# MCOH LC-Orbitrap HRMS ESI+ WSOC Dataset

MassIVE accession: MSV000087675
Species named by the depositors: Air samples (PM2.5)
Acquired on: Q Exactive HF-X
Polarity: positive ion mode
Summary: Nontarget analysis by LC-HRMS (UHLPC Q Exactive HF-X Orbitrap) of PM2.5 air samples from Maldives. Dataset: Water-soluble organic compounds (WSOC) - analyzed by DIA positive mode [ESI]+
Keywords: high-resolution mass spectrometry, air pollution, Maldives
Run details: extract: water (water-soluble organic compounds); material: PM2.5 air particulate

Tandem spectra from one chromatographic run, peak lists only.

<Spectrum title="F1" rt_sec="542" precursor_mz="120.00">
<peak_mz>50.0155 51.0233 53.0025 53.0389 55.0181 55.0545 56.0497 58.0653 59.0606 59.0732 60.0446 62.9292 65.0387 67.0543 69.0699 72.0444 79.0590 81.0772 83.0930 91.0593 93.0740 95.0534 96.0487 100.0790 105.0459 105.0710 110.0600 118.0862</peak_mz>
<int>0.061 0.064 0.077 0.119 0.075 1.000 0.055 0.225 0.059 0.144 0.816 0.063 0.151 0.158 0.075 0.122 0.199 0.111 0.196 0.275 0.054 0.118 0.054 0.107 0.071 0.056 0.085 0.116</int>
</Spectrum>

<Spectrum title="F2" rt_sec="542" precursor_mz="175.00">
<peak_mz>51.0233 53.0389 55.0545 58.0653 65.0387 67.0543 72.0444 73.0760 79.0590 81.0772 83.0930 86.0668 91.0593 93.0741 95.0534 95.0897 97.0680 98.0997 102.0936 105.0710 107.0867 109.0647 114.0913 120.0808 134.0963 148.0869 155.1541 162.0913</peak_mz>
<int>0.061 0.071 0.331 0.058 0.097 0.064 0.046 1.000 0.099 0.140 0.313 0.068 0.112 0.061 0.079 0.048 0.237 0.076 0.054 0.052 0.052 0.050 0.052 0.044 0.215 0.048 0.267 0.087</int>
</Spectrum>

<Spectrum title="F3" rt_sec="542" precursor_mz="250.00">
<peak_mz>53.0389 55.0181 55.0545 59.0606 65.0387 67.0543 77.0409 79.0590 81.0772 83.0930 91.0594 93.0741 95.0534 97.0681 99.0474 105.0459 105.0711 107.0867 109.0648 111.0804 115.0542 123.0804 128.0622 128.0705 135.0803 194.1539 196.1695 214.1800</peak_mz>
<int>0.285 0.135 0.290 1.000 0.324 0.160 0.174 0.335 0.221 0.139 0.445 0.158 0.370 0.211 0.199 0.187 0.134 0.122 0.166 0.430 0.228 0.121 0.120 0.224 0.116 0.181 0.174 0.127</int>
</Spectrum>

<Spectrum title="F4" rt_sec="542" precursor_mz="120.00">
<peak_mz>50.0154 51.0233 53.0025 53.0389 55.0181 55.0545 56.0497 58.0654 59.0606 59.0732 60.0446 62.9292 65.0387 67.0543 69.0699 72.0444 79.0590 80.0543 81.0772 83.0930 91.0594 95.0534 96.0725 100.0790 105.0459 105.0710 110.0600 118.0862</peak_mz>
<int>0.076 0.071 0.078 0.124 0.071 1.000 0.053 0.290 0.054 0.153 0.751 0.064 0.150 0.178 0.076 0.106 0.209 0.051 0.127 0.186 0.294 0.123 0.055 0.095 0.086 0.069 0.077 0.142</int>
</Spectrum>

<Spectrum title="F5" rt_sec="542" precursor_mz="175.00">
<peak_mz>51.0233 53.0389 55.0545 56.0497 58.0654 65.0387 67.0543 73.0760 79.0590 81.0772 83.0930 86.0668 91.0593 93.0741 95.0534 97.0681 98.0997 102.0936 105.0711 107.0867 109.0648 114.0913 134.0963 138.1277 138.9926 148.0869 155.1541 162.0913</peak_mz>
<int>0.051 0.063 0.313 0.059 0.065 0.093 0.063 1.000 0.101 0.147 0.300 0.082 0.118 0.056 0.084 0.226 0.088 0.053 0.053 0.052 0.056 0.059 0.233 0.052 0.055 0.056 0.283 0.094</int>
</Spectrum>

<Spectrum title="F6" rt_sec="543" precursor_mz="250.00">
<peak_mz>51.0233 53.0389 55.0181 55.0545 59.0606 65.0387 67.0543 77.0409 79.0590 81.0772 83.0930 89.0657 91.0594 93.0741 95.0534 97.0681 99.0474 105.0459 105.0711 109.0648 111.0804 115.0542 123.0804 128.0622 128.0705 194.1539 196.1695 214.1801</peak_mz>
<int>0.111 0.281 0.127 0.280 1.000 0.316 0.167 0.188 0.334 0.212 0.140 0.111 0.435 0.127 0.344 0.183 0.183 0.174 0.128 0.135 0.352 0.229 0.106 0.121 0.224 0.143 0.223 0.145</int>
</Spectrum>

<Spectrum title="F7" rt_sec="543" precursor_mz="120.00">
<peak_mz>50.0155 51.0233 53.0025 53.0389 55.0182 55.0545 56.0498 58.0654 59.0606 59.0732 60.0446 62.9292 65.0387 67.0543 69.0699 72.0444 79.0590 81.0772 83.0930 91.0594 93.0741 95.0534 96.0487 100.0790 105.0459 105.0711 110.0600 118.0862</peak_mz>
<int>0.074 0.070 0.071 0.126 0.070 1.000 0.062 0.258 0.055 0.160 0.791 0.061 0.144 0.182 0.089 0.119 0.213 0.136 0.205 0.292 0.057 0.126 0.059 0.105 0.077 0.071 0.086 0.126</int>
</Spectrum>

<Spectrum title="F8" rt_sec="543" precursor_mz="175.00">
<peak_mz>51.0233 53.0389 55.0545 56.0497 58.0653 65.0387 67.0543 72.0444 73.0760 77.0409 79.0590 81.0772 83.0930 86.0668 91.0594 93.0741 95.0534 97.0681 98.0997 105.0711 107.0867 109.0648 114.0913 134.0963 138.1277 138.9927 155.1541 162.0912</peak_mz>
<int>0.087 0.091 0.363 0.089 0.092 0.138 0.081 0.077 1.000 0.075 0.132 0.171 0.346 0.129 0.139 0.073 0.117 0.261 0.096 0.070 0.068 0.071 0.076 0.275 0.099 0.071 0.282 0.117</int>
</Spectrum>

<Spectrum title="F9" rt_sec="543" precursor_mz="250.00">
<peak_mz>53.0389 55.0181 55.0545 59.0606 65.0387 67.0543 77.0409 79.0590 81.0772 83.0930 89.0657 91.0594 93.0741 95.0534 97.0681 98.0998 99.0474 105.0459 105.0711 109.0648 111.0804 114.0913 115.0542 128.0622 128.0705 194.1539 196.1695 214.1801</peak_mz>
<int>0.281 0.120 0.290 1.000 0.303 0.162 0.177 0.352 0.240 0.154 0.144 0.443 0.140 0.338 0.193 0.131 0.190 0.179 0.120 0.156 0.354 0.130 0.226 0.116 0.224 0.161 0.323 0.227</int>
</Spectrum>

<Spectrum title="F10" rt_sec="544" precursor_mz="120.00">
<peak_mz>50.0154 51.0233 53.0025 53.0389 55.0181 55.0545 56.0497 58.0290 58.0654 59.0606 59.0732 60.0446 62.9292 65.0387 67.0543 69.0699 72.0444 79.0590 81.0772 83.0930 91.0594 93.0741 95.0534 100.0790 105.0459 105.0711 110.0600 118.0862</peak_mz>
<int>0.070 0.059 0.073 0.131 0.087 1.000 0.072 0.060 0.266 0.063 0.177 0.784 0.089 0.133 0.162 0.079 0.106 0.194 0.131 0.180 0.301 0.058 0.123 0.096 0.083 0.068 0.082 0.144</int>
</Spectrum>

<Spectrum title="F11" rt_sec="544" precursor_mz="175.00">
<peak_mz>51.0233 53.0389 55.0545 56.0497 58.0654 65.0387 67.0543 72.0444 73.0760 79.0590 81.0772 83.0930 86.0668 91.0594 93.0741 95.0534 97.0681 98.0997 105.0711 107.0867 114.0913 120.0808 134.0963 138.1277 138.9927 148.0869 155.1542 162.0913</peak_mz>
<int>0.065 0.085 0.364 0.150 0.091 0.124 0.074 0.067 1.000 0.122 0.168 0.361 0.129 0.137 0.082 0.112 0.269 0.104 0.064 0.063 0.073 0.060 0.266 0.200 0.078 0.063 0.303 0.104</int>
</Spectrum>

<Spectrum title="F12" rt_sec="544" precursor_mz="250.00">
<peak_mz>53.0389 55.0181 55.0545 59.0606 65.0387 67.0543 77.0409 79.0590 81.0772 83.0930 89.0657 91.0594 93.0741 95.0534 97.0681 98.0997 99.0474 105.0459 105.0711 109.0648 111.0804 114.0913 115.0542 128.0705 138.1277 194.1539 196.1695 214.1801</peak_mz>
<int>0.269 0.125 0.289 1.000 0.295 0.160 0.174 0.329 0.237 0.152 0.130 0.406 0.133 0.334 0.197 0.174 0.177 0.166 0.120 0.138 0.321 0.123 0.206 0.220 0.183 0.144 0.418 0.268</int>
</Spectrum>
